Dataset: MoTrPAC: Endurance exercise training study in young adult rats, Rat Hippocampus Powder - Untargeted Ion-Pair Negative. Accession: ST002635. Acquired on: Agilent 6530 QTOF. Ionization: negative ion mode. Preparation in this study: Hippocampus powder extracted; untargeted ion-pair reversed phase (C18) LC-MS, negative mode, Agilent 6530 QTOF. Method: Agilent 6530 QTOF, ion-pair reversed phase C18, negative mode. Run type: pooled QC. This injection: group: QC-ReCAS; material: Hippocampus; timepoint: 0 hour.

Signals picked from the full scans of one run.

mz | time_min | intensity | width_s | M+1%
509.017 | 7.84 | 1.6e3 | 9 | -
345.010 | 7.85 | 1.7e3 | 10 | -
769.985 | 7.85 | 7.9e2 | 6 | -
609.958 | 7.85 | 7.8e2 | 7 | -
754.024 | 7.87 | 2.1e3 | 8 | 33
524.980 | 7.87 | 1.4e3 | 9 | -
420.997 | 7.87 | 1.4e3 | 8 | -
530.998 | 7.87 | 1.3e3 | 4 | -
492.985 | 7.87 | 1.1e3 | 10 | -
606.987 | 7.87 | 1.1e3 | 8 | -
688.989 | 7.87 | 7.6e2 | 8 | -
768.972 | 7.87 | 7.3e2 | 16 | -
748.009 | 7.87 | 6.5e2 | 5 | -
1015.066 | 7.89 | 2.4e3 | 7 | 46
408.007 | 7.89 | 2.3e3 | 8 | 18
839.001 | 7.89 | 1.5e3 | 7 | -
971.100 | 7.89 | 1.5e3 | 5 | -
1100.038 | 7.89 | 1.4e3 | 7 | -
427.013 | 7.89 | 1.4e3 | 6 | -
691.027 | 7.89 | 1.3e3 | 7 | -
502.999 | 7.89 | 1.2e3 | 12 | -
661.079 | 7.89 | 1.2e3 | 7 | -
511.990 | 7.89 | 1.0e3 | 8 | -
405.031 | 7.89 | 7.5e2 | 7 | -
662.937 | 7.89 | 6.6e2 | 7 | -
323.028 | 7.90 | 2.1e3 | 7 | -
923.978 | 7.90 | 8.5e2 | 8 | -
854.966 | 7.90 | 8.1e2 | 5 | -
776.012 | 7.90 | 7.7e2 | 6 | -
939.944 | 7.90 | 6.9e2 | 9 | -
860.979 | 7.90 | 6.8e2 | 7 | -
527.955 | 7.94 | 1.2e3 | 10 | -
649.068 | 7.94 | 1.1e3 | 8 | -
577.959 | 7.94 | 8.9e2 | 10 | -
708.070 | 8.00 | 1.3e3 | 7 | -
686.086 | 8.02 | 1.9e3 | 8 | 24
347.038 | 8.02 | 1.8e3 | 8 | -
693.056 | 8.02 | 1.2e3 | 9 | -
1080.124 | 8.02 | 8.8e2 | 8 | -
1095.133 | 8.02 | 8.7e2 | 8 | -
432.017 | 8.02 | 7.9e2 | 6 | -
717.067 | 8.02 | 7.7e2 | 8 | -
725.108 | 8.04 | 1.9e3 | 6 | -
732.081 | 8.04 | 1.8e3 | 6 | -
447.028 | 8.04 | 9.7e2 | 7 | -
1078.096 | 8.04 | 8.4e2 | 5 | -
793.045 | 8.04 | 7.7e2 | 8 | -
1117.119 | 8.04 | 7.6e2 | 6 | 82
1058.143 | 8.04 | 7.3e2 | 6 | -
347.040 | 8.05 | 1.6e3 | 9 | -
747.092 | 8.05 | 1.2e3 | 8 | -
982.016 | 8.05 | 9.9e2 | 10 | -
1073.153 | 8.05 | 7.7e2 | 8 | -
817.058 | 8.07 | 1.4e3 | 10 | -
832.069 | 8.07 | 9.9e2 | 7 | -
802.043 | 8.07 | 8.7e2 | 6 | -
362.051 | 8.10 | 1.3e3 | 12 | -
545.012 | 8.14 | 7.4e2 | 14 | -
480.987 | 8.14 | 6.8e2 | 14 | -
510.946 | 8.15 | 6.8e2 | 7 | -
562.986 | 8.24 | 6.8e2 | 18 | -
225.927 | 8.25 | 6.5e2 | 15 | -
362.053 | 8.32 | 8.0e2 | 7 | -
611.145 | 8.32 | 6.5e2 | 6 | -
116.929 | 8.37 | 1.2e3 | 8 | -
469.028 | 8.38 | 8.5e2 | 14 | -
611.140 | 8.42 | 7.9e2 | 6 | -
465.987 | 8.42 | 6.9e2 | 11 | -
161.912 | 8.48 | 8.7e2 | 7 | -
920.033 | 8.50 | 9.4e2 | 16 | -
693.007 | 8.50 | 8.7e2 | 8 | -
589.022 | 8.50 | 7.5e2 | 12 | -
1011.310 | 8.52 | 2.6e3 | 13 | 49
879.039 | 8.52 | 1.5e3 | 12 | -
504.045 | 8.52 | 1.5e3 | 10 | -
614.048 | 8.52 | 1.4e3 | 12 | -
611.003 | 8.52 | 1.0e3 | 12 | -
516.011 | 8.53 | 2.4e3 | 13 | -
1099.161 | 8.53 | 2.2e3 | 6 | -
730.119 | 8.53 | 2.1e3 | 8 | -
794.061 | 8.53 | 2.1e3 | 9 | 41
409.051 | 8.53 | 1.9e3 | 7 | -
437.215 | 8.53 | 1.8e3 | 5 | -
822.059 | 8.53 | 1.4e3 | 8 | -
529.001 | 8.53 | 1.4e3 | 8 | -
956.192 | 8.53 | 1.3e3 | 8 | 72
793.043 | 8.53 | 1.3e3 | 7 | -
1182.121 | 8.53 | 1.3e3 | 6 | -
886.059 | 8.53 | 1.2e3 | 11 | -
1054.201 | 8.53 | 9.7e2 | 4 | -
815.092 | 8.53 | 9.4e2 | 6 | -
971.038 | 8.53 | 9.0e2 | 8 | -
1122.100 | 8.53 | 8.5e2 | 7 | 82
1098.158 | 8.53 | 8.3e2 | 8 | -
609.130 | 8.53 | 7.6e2 | 7 | -
1160.136 | 8.53 | 7.1e2 | 6 | 84
1140.101 | 8.53 | 7.0e2 | 6 | -
594.977 | 8.53 | 6.6e2 | 10 | -
513.037 | 8.55 | 2.4e3 | 10 | -
444.028 | 8.55 | 2.3e3 | 6 | -
